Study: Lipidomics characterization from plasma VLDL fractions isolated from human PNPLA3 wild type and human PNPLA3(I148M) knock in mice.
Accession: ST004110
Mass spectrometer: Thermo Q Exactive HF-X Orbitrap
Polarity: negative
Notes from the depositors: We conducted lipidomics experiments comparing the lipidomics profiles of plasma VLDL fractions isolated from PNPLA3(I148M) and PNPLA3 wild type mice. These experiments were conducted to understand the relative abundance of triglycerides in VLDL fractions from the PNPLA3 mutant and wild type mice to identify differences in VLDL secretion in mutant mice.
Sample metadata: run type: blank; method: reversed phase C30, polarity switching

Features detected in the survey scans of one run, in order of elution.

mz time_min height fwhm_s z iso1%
607.8521 7.15 6.6e4 20 - -
688.9583 7.15 5.3e4 4 - -
638.8128 7.17 1.1e5 94 - -
403.0929 7.17 6.4e4 9 - -
278.1111 7.17 5.2e4 15 - -
494.8719 7.20 6.9e4 15 - -
467.9487 7.20 6.9e4 14 - -
227.0280 7.21 5.9e4 16 - -
744.5991 7.21 5.6e4 15 - -
586.8382 7.23 1.0e5 52 - -
508.8932 7.23 9.1e4 8 - -
838.9487 7.23 6.7e4 18 - -
534.8674 7.23 6.1e4 12 - -
482.9578 7.24 1.4e5 65 - -
634.8813 7.24 1.2e5 58 - -
542.8531 7.24 1.0e5 31 - -
249.9639 7.24 9.7e4 14 - -
576.8828 7.24 9.1e4 23 - -
242.1765 7.24 7.6e4 17 - -
600.9198 7.24 7.4e4 21 - -
554.9391 7.24 7.3e4 30 - -
572.8222 7.24 6.5e4 20 - -
334.0265 7.24 6.2e4 14 - -
743.5959 7.26 1.1e5 61 - -
250.1591 7.26 1.1e5 50 - -
247.7959 7.26 9.3e4 20 - -
249.2197 7.26 6.0e4 8 - -
236.9298 7.26 5.9e4 6 - -
670.8392 7.27 6.7e4 23 - -
224.9146 7.29 1.2e5 24 - -
540.9240 7.29 7.8e4 75 - -
650.8323 7.29 7.2e4 26 - -
279.0098 7.29 6.2e4 14 - -
480.9608 7.30 8.7e4 18 - -
736.5861 7.30 8.6e4 70 - -
367.1355 7.30 6.0e4 5 - -
624.8594 7.32 1.4e5 50 - -
644.8046 7.32 8.4e4 35 - -
224.9105 7.33 1.2e5 6 - -
793.6303 7.33 1.2e5 54 - -
815.6061 7.33 5.6e4 11 - -
616.8705 7.35 1.2e5 63 - -
372.1139 7.35 9.0e4 32 - -
330.1118 7.35 7.8e4 24 - -
566.8925 7.35 6.5e4 11 - -
702.8045 7.35 5.9e4 7 - -
574.8182 7.35 5.5e4 24 - -
612.8399 7.35 5.2e4 15 - -
460.8919 7.36 6.1e4 11 - -
735.5826 7.38 1.6e5 45 - -
602.8538 7.38 1.1e5 52 - -
494.8528 7.38 8.1e4 52 - -
748.6212 7.38 5.2e4 6 - -
362.8761 7.38 4.2e4 9 - -
762.6024 7.39 1.1e5 62 1 66
573.8910 7.39 7.8e4 47 - -
372.1274 7.39 6.5e4 13 - -
602.9168 7.39 6.2e4 8 - -
688.7875 7.41 9.5e4 71 - -
237.0756 7.41 7.7e4 17 - -
582.9092 7.42 1.3e5 68 - -
571.8936 7.42 7.6e4 30 - -
582.8829 7.42 6.6e4 36 - -
362.9415 7.42 6.6e4 13 - -
548.8828 7.43 7.1e4 26 - -
508.8930 7.43 6.6e4 15 - -
249.9639 7.45 9.1e4 11 - -
522.9102 7.45 9.1e4 86 - -
530.9356 7.45 8.2e4 6 - -
243.0605 7.45 8.1e4 47 - -
585.9097 7.45 7.0e4 12 - -
588.8353 7.46 9.1e4 92 - -
670.8388 7.46 7.3e4 19 - -
838.9489 7.48 8.0e4 11 - -
572.8221 7.48 6.4e4 19 - -
339.9044 7.49 7.5e4 17 - -
212.9875 7.51 4.5e4 15 - -
346.9974 7.52 9.6e4 40 - -
666.8467 7.52 9.5e4 9 - -
587.9069 7.52 7.3e4 33 - -
607.8521 7.52 6.9e4 11 - -
384.9483 7.52 6.7e4 24 - -
554.8739 7.54 1.6e5 94 - -
621.8679 7.54 8.5e4 59 - -
403.0932 7.54 7.4e4 11 - -
299.0979 7.54 7.0e4 21 - -
230.0413 7.54 6.0e4 18 - -
267.0680 7.55 7.8e4 9 - -
227.0279 7.55 6.1e4 13 - -
590.8979 7.57 1.0e5 91 - -
257.9395 7.57 9.5e4 131 - -
763.6043 7.58 7.2e4 7 - -
372.1134 7.58 6.7e4 4 - -
212.9648 7.58 6.6e4 9 - -
248.8309 7.60 1.1e5 12 - -
690.7840 7.60 1.0e5 28 - -
626.8567 7.60 5.1e4 4 - -
658.8202 7.61 1.2e5 67 - -
642.8072 7.61 1.2e5 88 - -
224.9147 7.61 1.0e5 22 - -
248.7294 7.61 1.0e5 8 - -
490.8587 7.61 8.6e4 18 - -
256.9554 7.61 8.4e4 10 - -
415.9248 7.61 7.2e4 7 - -
504.8761 7.63 5.1e4 19 - -
636.8779 7.64 1.3e5 11 - -
737.5817 7.64 7.2e4 27 - -
362.9416 7.64 5.8e4 10 - -
249.9640 7.66 1.0e5 20 - -
727.6493 7.66 6.7e4 18 - -
480.9611 7.66 6.0e4 4 - -
393.9434 7.66 5.7e4 9 - -
253.1447 7.66 5.3e4 20 - -
414.9852 7.66 5.0e4 19 - -
330.1119 7.70 9.3e4 32 - -
301.5268 7.71 6.2e4 10 - -
600.9201 7.71 4.8e4 6 - -
212.9648 7.71 4.8e4 4 - -
443.1515 7.71 4.2e4 10 - -
311.1690 7.74 8.3e4 31 - -
456.8981 7.74 6.9e4 33 - -
585.9097 7.74 5.9e4 9 - -
299.0981 7.74 5.9e4 11 - -
248.8268 7.76 1.0e5 19 - -
838.9485 7.76 6.1e4 11 - -
287.0696 7.76 4.4e4 9 - -
250.9805 7.77 1.5e5 10 - -
236.9297 7.77 1.3e5 13 - -
666.8459 7.79 5.9e4 17 - -
371.9019 7.80 5.0e4 5 - -
367.1351 7.82 7.9e4 40 - -
249.1185 7.83 1.1e5 27 - -
506.8718 7.83 5.3e4 5 - -
334.0266 7.85 7.4e4 23 - -
443.1508 7.85 5.9e4 7 - -
590.8323 7.85 5.2e4 9 - -
372.1140 7.88 8.8e4 13 - -
362.9414 7.88 7.2e4 23 - -
227.0278 7.88 6.5e4 8 - -
343.1241 7.89 9.3e4 26 - -
249.2140 7.89 7.2e4 6 - -
508.8940 7.89 6.3e4 6 - -
440.8892 7.89 4.7e4 12 - -
571.8936 7.89 4.5e4 6 - -
250.1592 7.91 1.1e5 117 - -
245.9889 7.91 5.6e4 19 - -
300.0813 7.91 4.7e4 6 - -
249.9636 7.92 7.5e4 6 - -
403.0930 7.92 6.4e4 4 - -
584.8406 7.95 7.0e4 10 - -
621.8676 7.95 6.5e4 6 - -
636.8774 7.97 5.6e4 6 - -
219.0983 8.01 7.4e4 83 - -
503.9069 8.01 4.9e4 9 - -
838.9475 8.02 6.5e4 9 - -
227.0279 8.02 4.8e4 11 - -
243.0605 8.04 7.4e4 12 - -
267.0678 8.04 6.8e4 10 - -
770.9618 8.05 6.2e4 6 - -
224.9118 8.07 1.4e5 36 - -
372.1138 8.07 9.0e4 58 - -
249.9638 8.07 8.1e4 10 - -
522.9099 8.08 6.9e4 14 - -
294.9537 8.10 8.4e4 110 - -
508.8930 8.10 6.2e4 6 - -
249.2142 8.10 6.1e4 11 - -
248.7300 8.11 1.1e5 18 - -
472.9358 8.13 8.5e4 12 - -
590.8979 8.13 7.2e4 9 - -
384.9484 8.13 6.3e4 13 - -
372.1273 8.14 6.6e4 14 - -
209.1540 8.14 6.3e4 6 - -
357.0642 8.14 4.8e4 6 - -
452.9232 8.16 1.5e5 11 - -
346.9974 8.16 8.1e4 27 - -
690.7841 8.16 7.7e4 10 - -
393.9434 8.16 7.4e4 15 - -
636.8781 8.16 4.4e4 5 - -
632.8833 8.17 5.6e4 7 - -
249.9639 8.19 8.6e4 8 - -
556.8716 8.19 8.0e4 19 - -
299.0979 8.19 7.0e4 12 - -
212.9648 8.19 6.1e4 42 - -
244.1138 8.20 8.3e4 108 - -
248.8295 8.22 1.0e5 41 - -
638.8135 8.22 7.7e4 13 - -
242.1765 8.23 8.5e4 57 - -
253.1447 8.23 6.2e4 11 - -
236.9297 8.25 1.4e5 9 - -
634.8809 8.25 7.4e4 12 - -
249.9639 8.26 8.4e4 7 - -
256.9554 8.26 7.3e4 11 - -
334.0262 8.26 5.0e4 4 - -
582.8819 8.27 6.7e4 38 - -
588.8346 8.27 5.5e4 6 - -
369.1031 8.29 4.6e4 6 - -
301.5262 8.30 5.7e4 13 - -
267.0679 8.32 9.0e4 20 - -
762.6015 8.32 7.5e4 18 - -
317.0966 8.32 6.4e4 23 - -
668.8424 8.33 6.7e4 11 - -
602.8533 8.33 5.9e4 8 - -
456.8977 8.33 5.9e4 4 - -
576.8829 8.33 4.9e4 5 - -
571.8932 8.35 7.3e4 11 - -
304.9142 8.35 7.0e4 17 - -
542.8528 8.35 4.3e4 11 - -
299.0980 8.36 8.2e4 27 - -
492.8558 8.36 6.5e4 18 - -
535.9350 8.38 5.6e4 16 - -
472.9358 8.39 8.3e4 13 - -
486.9522 8.39 5.0e4 11 - -
249.9636 8.41 7.6e4 11 - -
249.1204 8.41 7.5e4 17 - -
514.9210 8.41 7.4e4 7 - -
736.5852 8.41 5.3e4 8 - -
690.7832 8.41 4.6e4 6 - -
247.7959 8.42 9.6e4 109 - -
362.9413 8.42 7.4e4 19 - -
414.9854 8.42 5.9e4 11 - -
506.8720 8.42 5.6e4 9 - -
548.9478 8.44 4.8e4 18 - -
353.9547 8.45 9.7e4 129 - -
219.0983 8.45 8.1e4 5 - -
415.9245 8.45 8.1e4 11 - -
224.9131 8.47 1.3e5 5 - -
208.0725 8.47 1.0e5 133 - -
573.8912 8.47 6.1e4 12 - -
773.6421 8.47 5.8e4 9 - -
838.9486 8.48 6.0e4 6 - -
249.1179 8.50 1.0e5 120 - -
248.7299 8.51 1.0e5 13 - -
644.8042 8.51 5.7e4 9 - -
243.0604 8.53 7.8e4 20 - -
540.9240 8.53 7.5e4 21 - -
230.0413 8.53 6.4e4 21 - -
245.9890 8.54 5.8e4 14 - -
285.9675 8.54 5.2e4 7 - -
201.0989 8.56 9.5e4 17 - -
621.8678 8.56 6.2e4 12 - -
638.8131 8.56 6.0e4 17 - -
371.9016 8.56 4.5e4 9 - -
250.9804 8.57 6.8e4 15 - -
542.8526 8.57 5.2e4 6 - -
249.9639 8.58 1.0e5 16 - -
330.1117 8.58 7.0e4 15 - -
242.1764 8.60 8.9e4 53 - -
343.1241 8.63 6.9e4 21 - -
602.8537 8.64 7.7e4 13 - -
634.8806 8.64 6.7e4 8 - -
362.9411 8.64 5.2e4 7 - -
219.0983 8.69 8.1e4 43 - -
688.9576 8.69 7.2e4 5 - -
230.0414 8.70 6.2e4 18 - -
224.9114 8.72 1.4e5 69 - -
638.8130 8.72 5.9e4 12 - -
642.8072 8.73 9.5e4 27 - -
249.9637 8.73 8.6e4 12 - -
212.9648 8.73 6.1e4 22 - -
814.6008 8.75 7.2e4 7 - -
534.9319 8.76 6.6e4 15 - -
248.8296 8.78 1.4e5 19 - -
586.8381 8.78 6.0e4 5 - -
353.9546 8.79 8.9e4 7 - -
256.9553 8.79 7.4e4 12 - -
393.9429 8.82 6.2e4 5 - -
249.0098 8.84 1.5e5 16 - -
330.1120 8.84 7.0e4 10 - -
507.2074 8.84 5.2e4 7 - -
616.8701 8.87 7.5e4 25 - -
314.9092 8.88 1.1e5 32 - -
339.9044 8.88 6.0e4 9 - -
325.1844 8.88 4.9e4 7 - -
249.9638 8.89 8.4e4 7 - -
658.8195 8.89 7.1e4 19 - -
287.0696 8.89 5.1e4 6 - -
642.8072 8.91 7.5e4 21 - -
362.9411 8.91 7.3e4 4 - -
243.0604 8.94 8.1e4 28 - -
590.8977 8.94 6.3e4 11 - -
582.9092 8.95 9.3e4 26 - -
838.9483 8.95 7.6e4 28 - -
301.5261 8.97 6.2e4 44 - -
640.8103 8.98 9.1e4 30 - -
458.8945 8.98 5.3e4 11 - -
747.6172 9.00 8.8e4 100 - -
249.9636 9.00 7.0e4 11 - -
280.0898 9.00 6.7e4 9 - -
534.9318 9.00 6.0e4 9 - -
472.9355 9.01 8.9e4 17 - -
602.8535 9.01 7.2e4 12 - -
317.0968 9.01 7.0e4 12 - -
248.8308 9.03 1.1e5 22 - -
582.8815 9.03 8.3e4 6 - -
393.9431 9.03 7.6e4 11 - -
456.8980 9.03 6.6e4 6 - -
552.9423 9.04 8.9e4 72 - -
244.1138 9.04 8.0e4 12 - -
212.9648 9.04 6.2e4 13 - -
334.0265 9.06 8.1e4 20 - -
253.1447 9.06 8.1e4 4 - -
353.9548 9.06 7.1e4 21 - -
256.9553 9.09 6.7e4 13 - -
236.9295 9.10 1.4e5 6 - -
250.9805 9.10 1.1e5 36 - -
262.9894 9.10 1.1e5 15 - -
314.9092 9.10 1.1e5 12 - -
248.7300 9.10 9.2e4 15 - -
590.8977 9.10 5.1e4 11 - -
249.9639 9.12 7.2e4 8 - -
652.8287 9.15 8.9e4 26 - -
638.8126 9.15 7.0e4 10 - -
540.9238 9.16 6.5e4 9 - -
814.6012 9.17 9.3e4 8 - -
514.9212 9.17 6.0e4 14 - -
616.8706 9.17 5.1e4 4 - -
346.9976 9.19 7.6e4 5 - -
582.8810 9.19 7.2e4 9 - -
249.9637 9.19 7.2e4 11 - -
610.8422 9.19 6.9e4 25 - -
582.9085 9.20 6.6e4 9 - -
249.0097 9.22 1.6e5 35 - -
658.8197 9.22 7.7e4 19 - -
230.0414 9.25 7.3e4 8 - -
208.0493 9.25 6.2e4 6 - -
359.1081 9.26 8.2e4 56 - -
243.0605 9.26 7.0e4 20 - -
231.0486 9.26 5.3e4 9 - -
838.9481 9.29 9.4e4 19 - -
634.8813 9.29 7.0e4 22 - -
399.9598 9.31 5.7e4 7 - -
248.9368 9.32 1.4e5 11 - -
372.1140 9.32 8.9e4 29 - -
642.8080 9.35 7.7e4 7 - -
343.1240 9.35 7.6e4 12 - -
249.9635 9.37 7.8e4 13 - -
304.9145 9.37 6.1e4 6 - -
514.8935 9.38 1.1e5 29 - -
280.0897 9.38 7.0e4 11 - -
201.0988 9.40 1.0e5 101 - -
346.9973 9.40 8.4e4 35 - -
384.9482 9.40 7.5e4 9 - -
325.1844 9.41 8.2e4 35 - -
456.8976 9.41 7.4e4 14 - -
508.8939 9.41 7.0e4 4 - -
212.9648 9.41 6.9e4 10 - -
466.9443 9.41 6.3e4 12 - -
294.9537 9.43 9.8e4 19 - -
500.9064 9.43 8.0e4 30 - -
314.9091 9.44 1.2e5 20 - -
250.9805 9.44 1.1e5 7 - -
534.9311 9.44 5.4e4 7 - -
403.0927 9.46 7.8e4 11 - -
224.9084 9.47 1.4e5 37 - -
550.9447 9.47 7.0e4 34 - -
640.8097 9.47 6.5e4 15 - -
230.0415 9.47 6.0e4 6 - -
353.9544 9.49 6.9e4 8 - -
414.9849 9.50 7.5e4 12 - -
472.9351 9.51 7.0e4 4 - -
339.9047 9.54 7.3e4 4 - -
330.1117 9.56 8.2e4 11 - -
249.9638 9.56 7.8e4 18 - -
299.0980 9.59 7.6e4 16 - -
242.1765 9.62 8.1e4 21 - -
250.9804 9.63 8.5e4 20 - -
372.1139 9.63 8.4e4 7 - -
357.0640 9.63 7.3e4 9 - -
642.8070 9.63 6.8e4 8 - -
552.9423 9.63 5.7e4 7 - -
248.8306 9.65 1.0e5 27 - -
582.9084 9.66 9.1e4 12 - -
534.9316 9.66 6.6e4 12 - -
514.9212 9.66 5.7e4 12 - -
219.0983 9.68 9.6e4 49 - -
472.9360 9.68 6.7e4 16 - -
814.6028 9.71 6.5e4 9 - -
359.1083 9.72 8.5e4 11 - -
624.8587 9.74 7.1e4 40 - -
372.1137 9.74 6.7e4 6 - -
287.0695 9.74 5.2e4 9 - -
301.5274 9.75 5.5e4 7 - -
634.8821 9.75 4.9e4 6 - -
238.0078 9.77 1.1e5 34 - -
236.9298 9.77 1.0e5 10 - -
325.1845 9.77 8.6e4 9 - -
294.9538 9.77 6.8e4 7 - -
212.9648 9.77 5.6e4 16 - -
652.8283 9.78 8.8e4 59 - -
250.1592 9.80 1.1e5 21 - -
372.9015 9.80 6.2e4 8 - -
248.8265 9.81 8.3e4 10 - -
249.2141 9.81 6.7e4 10 - -
248.7297 9.82 1.1e5 35 - -
249.9637 9.82 9.1e4 23 - -
367.1353 9.84 7.0e4 12 - -
245.9890 9.85 5.6e4 7 - -
231.0482 9.85 5.1e4 8 - -
616.8703 9.88 7.4e4 8 - -
244.1138 9.90 8.9e4 45 - -
